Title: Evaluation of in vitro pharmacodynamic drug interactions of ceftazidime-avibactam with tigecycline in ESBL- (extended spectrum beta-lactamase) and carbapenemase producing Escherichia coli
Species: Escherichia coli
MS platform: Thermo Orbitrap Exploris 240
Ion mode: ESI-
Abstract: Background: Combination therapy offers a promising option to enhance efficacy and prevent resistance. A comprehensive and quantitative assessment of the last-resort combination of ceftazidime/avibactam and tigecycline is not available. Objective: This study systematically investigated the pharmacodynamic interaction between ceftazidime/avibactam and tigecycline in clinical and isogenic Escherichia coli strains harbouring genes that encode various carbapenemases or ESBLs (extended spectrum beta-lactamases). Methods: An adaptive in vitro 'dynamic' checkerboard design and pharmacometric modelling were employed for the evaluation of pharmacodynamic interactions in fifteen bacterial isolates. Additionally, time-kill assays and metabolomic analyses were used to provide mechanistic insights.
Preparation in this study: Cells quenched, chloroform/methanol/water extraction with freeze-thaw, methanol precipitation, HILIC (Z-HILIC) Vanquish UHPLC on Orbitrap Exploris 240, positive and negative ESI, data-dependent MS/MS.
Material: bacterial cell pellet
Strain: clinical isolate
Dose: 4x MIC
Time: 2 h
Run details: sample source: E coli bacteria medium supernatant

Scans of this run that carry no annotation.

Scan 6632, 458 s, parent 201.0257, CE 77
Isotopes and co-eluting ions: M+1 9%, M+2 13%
idx	mz	I (%)
1	59.0139	100
2	157.0359	6
3	201.0264	6

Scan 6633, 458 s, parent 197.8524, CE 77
idx	mz	I (%)
1	61.9885	17
2	160.8423	37
3	162.8394	100

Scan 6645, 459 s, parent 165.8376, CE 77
idx	mz	I (%)
1	43.2792	4
2	50.5862	4
3	54.0934	4
4	56.7228	4
5	69.2675	5
6	80.5040	4
7	165.8376	100

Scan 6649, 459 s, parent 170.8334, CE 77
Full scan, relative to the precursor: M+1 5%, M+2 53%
idx	mz	I (%)
1	138.9699	1
2	170.8336	100

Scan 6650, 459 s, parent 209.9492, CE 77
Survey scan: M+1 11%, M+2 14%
idx	mz	I (%)
1	61.9885	100
2	209.9493	14

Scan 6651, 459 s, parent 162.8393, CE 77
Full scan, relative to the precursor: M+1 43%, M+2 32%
idx	mz	I (%)
1	45.8388	99
2	71.8890	95
3	85.2451	91
4	113.0203	88
5	129.0238	100
6	137.6214	94

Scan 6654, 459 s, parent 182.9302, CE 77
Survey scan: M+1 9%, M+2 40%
idx	mz	I (%)
1	45.9935	3
2	61.9885	100
3	182.9304	19

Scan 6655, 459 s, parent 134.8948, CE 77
idx	mz	I (%)
1	96.9244	1
2	99.9259	14
3	122.9094	1
4	134.8948	100

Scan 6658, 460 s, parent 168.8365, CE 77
idx	mz	I (%)
1	168.7984	1
2	168.8365	100

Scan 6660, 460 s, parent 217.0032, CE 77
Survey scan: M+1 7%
idx	mz	I (%)
1	59.0139	100
2	61.9885	3
3	97.8576	2
4	174.9927	27
5	217.0002	9

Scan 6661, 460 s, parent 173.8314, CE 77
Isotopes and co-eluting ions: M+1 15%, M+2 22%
idx	mz	I (%)
1	61.9885	10
2	76.3702	6
3	108.2618	8
4	138.2632	7
5	173.8314	100

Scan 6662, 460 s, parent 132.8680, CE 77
idx	mz	I (%)
1	51.0187	1
2	97.9313	2
3	132.8681	100

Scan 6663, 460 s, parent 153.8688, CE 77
idx	mz	I (%)
1	47.9996	22
2	85.1572	4
3	153.8689	100

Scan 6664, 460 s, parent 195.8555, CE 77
idx	mz	I (%)
1	61.9884	5
2	158.8471	2
3	160.8424	100

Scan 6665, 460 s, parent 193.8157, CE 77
idx	mz	I (%)
1	61.9885	19
2	87.0756	7
3	124.0599	8
4	147.8624	13
5	149.9890	9
6	158.8470	100
7	193.8162	36

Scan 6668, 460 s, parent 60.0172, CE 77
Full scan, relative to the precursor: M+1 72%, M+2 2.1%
idx	mz	I (%)
1	60.0173	100

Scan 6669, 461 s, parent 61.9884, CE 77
idx	mz	I (%)
1	45.9935	8
2	61.9885	100

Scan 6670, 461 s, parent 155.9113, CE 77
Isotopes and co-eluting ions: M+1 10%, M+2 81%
idx	mz	I (%)
1	45.9935	2
2	61.9885	100
3	155.9114	51

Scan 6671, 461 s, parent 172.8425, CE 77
idx	mz	I (%)
1	45.0157	88
2	50.6612	100

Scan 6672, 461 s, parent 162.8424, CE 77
idx	mz	I (%)
1	162.8398	100

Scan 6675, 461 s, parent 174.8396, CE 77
idx	mz	I (%)
1	71.0544	100
2	82.3984	100
3	169.8601	96

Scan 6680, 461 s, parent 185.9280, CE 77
idx	mz	I (%)
1	45.9935	6
2	61.9885	100
3	72.0095	11
4	99.0552	5
5	125.0708	17
6	169.0610	18
7	185.9287	16

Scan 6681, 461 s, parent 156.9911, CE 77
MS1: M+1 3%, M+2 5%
idx	mz	I (%)
1	59.0139	51
2	59.3465	3
3	61.9885	100
4	63.6928	3
5	76.8174	3

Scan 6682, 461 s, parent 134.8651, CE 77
idx	mz	I (%)
1	49.0218	1
2	99.9260	25
3	107.9802	2
4	134.8657	100

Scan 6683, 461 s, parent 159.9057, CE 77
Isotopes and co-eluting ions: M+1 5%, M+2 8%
idx	mz	I (%)
1	61.9885	100
2	69.8064	2
3	85.4040	2
4	86.5486	2
5	91.4661	3
6	159.9057	33

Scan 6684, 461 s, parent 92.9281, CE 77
idx	mz	I (%)
1	46.9347	6
2	49.4681	6
3	60.2685	5
4	92.9281	100

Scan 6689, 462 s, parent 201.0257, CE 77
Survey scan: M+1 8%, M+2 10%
idx	mz	I (%)
1	59.0139	100
2	66.0997	1
3	113.0465	2
4	157.0357	6
5	201.0265	6

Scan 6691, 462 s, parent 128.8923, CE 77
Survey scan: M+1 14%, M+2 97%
idx	mz	I (%)
1	63.0792	1
2	66.1374	1
3	112.9999	1
4	121.6788	1
5	128.8924	100

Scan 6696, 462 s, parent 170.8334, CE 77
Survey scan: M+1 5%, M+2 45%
idx	mz	I (%)
1	170.8335	100

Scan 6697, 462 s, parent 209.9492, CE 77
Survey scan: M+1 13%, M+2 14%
idx	mz	I (%)
1	61.9885	100
2	209.9493	18

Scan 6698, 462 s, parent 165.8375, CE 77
idx	mz	I (%)
1	63.5091	1
2	65.2496	1
3	82.8689	1
4	133.3465	1
5	165.8376	100

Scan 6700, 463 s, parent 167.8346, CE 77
idx	mz	I (%)
1	40.7166	5
2	47.7526	5
3	64.9970	5
4	71.3368	4
5	79.7440	5
6	93.2975	4
7	117.7903	4
8	125.2555	5
9	127.5892	5
10	132.8682	29
11	167.8348	100

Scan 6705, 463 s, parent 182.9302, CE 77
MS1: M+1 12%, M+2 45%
idx	mz	I (%)
1	45.9935	3
2	61.9884	100
3	182.9303	27

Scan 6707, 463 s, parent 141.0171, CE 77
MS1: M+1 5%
idx	mz	I (%)
1	59.0139	100
2	64.9121	1

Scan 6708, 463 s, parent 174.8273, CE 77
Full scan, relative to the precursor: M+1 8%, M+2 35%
idx	mz	I (%)
1	110.0418	2
2	123.1104	2
3	170.8677	2
4	174.8283	100

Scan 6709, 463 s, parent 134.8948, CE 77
idx	mz	I (%)
1	99.9259	14
2	134.8949	100

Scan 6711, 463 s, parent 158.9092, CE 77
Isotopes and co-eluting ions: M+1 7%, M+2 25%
idx	mz	I (%)
1	61.9885	100
2	114.9498	4
3	116.9290	8
4	147.8429	4
5	158.9094	35

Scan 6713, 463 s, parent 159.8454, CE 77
idx	mz	I (%)
1	40.9137	2
2	45.9936	2
3	61.9885	100
4	159.8452	12

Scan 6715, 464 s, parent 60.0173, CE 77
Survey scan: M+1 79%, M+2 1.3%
idx	mz	I (%)
1	60.0173	100

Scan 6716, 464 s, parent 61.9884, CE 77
idx	mz	I (%)
1	45.9935	8
2	61.9885	100

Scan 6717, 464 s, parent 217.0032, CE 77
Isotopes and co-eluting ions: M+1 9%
idx	mz	I (%)
1	59.0139	100
2	69.0978	3
3	141.9193	3
4	174.9927	36
5	217.0006	12

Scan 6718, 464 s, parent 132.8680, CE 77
idx	mz	I (%)
1	54.3647	2
2	57.4488	2
3	59.4769	1
4	64.8210	1
5	68.2642	1
6	75.4205	2
7	132.8683	100

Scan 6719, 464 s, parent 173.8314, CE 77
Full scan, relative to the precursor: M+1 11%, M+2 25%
idx	mz	I (%)
1	42.3486	15
2	56.5621	13
3	63.4508	14
4	65.5473	15
5	73.7048	14
6	101.4579	15
7	103.5178	16
8	173.8314	100

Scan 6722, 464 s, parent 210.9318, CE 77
idx	mz	I (%)
1	61.9884	100
2	62.9856	3
3	91.0239	2
4	155.9848	2
5	200.8431	3

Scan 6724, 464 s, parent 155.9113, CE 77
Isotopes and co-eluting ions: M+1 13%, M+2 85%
idx	mz	I (%)
1	45.9936	3
2	61.9884	100
3	155.9113	53

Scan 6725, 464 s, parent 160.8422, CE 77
idx	mz	I (%)
1	61.9884	4
2	85.0518	1
3	94.7322	1
4	98.4266	1
5	160.8424	100

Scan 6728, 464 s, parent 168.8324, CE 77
idx	mz	I (%)
1	126.9047	2
2	168.8364	100

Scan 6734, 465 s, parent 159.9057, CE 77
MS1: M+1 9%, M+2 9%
idx	mz	I (%)
1	45.9936	3
2	61.9885	100
3	63.9930	5
4	143.0574	2
5	159.9056	37

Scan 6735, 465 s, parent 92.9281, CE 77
idx	mz	I (%)
1	68.4062	5
2	75.8745	4
3	92.9282	100

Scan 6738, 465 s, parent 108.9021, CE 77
idx	mz	I (%)
1	60.9279	24
2	90.0871	22
3	90.5217	22
4	108.9026	100

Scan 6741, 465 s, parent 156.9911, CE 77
idx	mz	I (%)
1	59.0140	26
2	61.9885	100
3	62.9925	4
4	79.0004	3
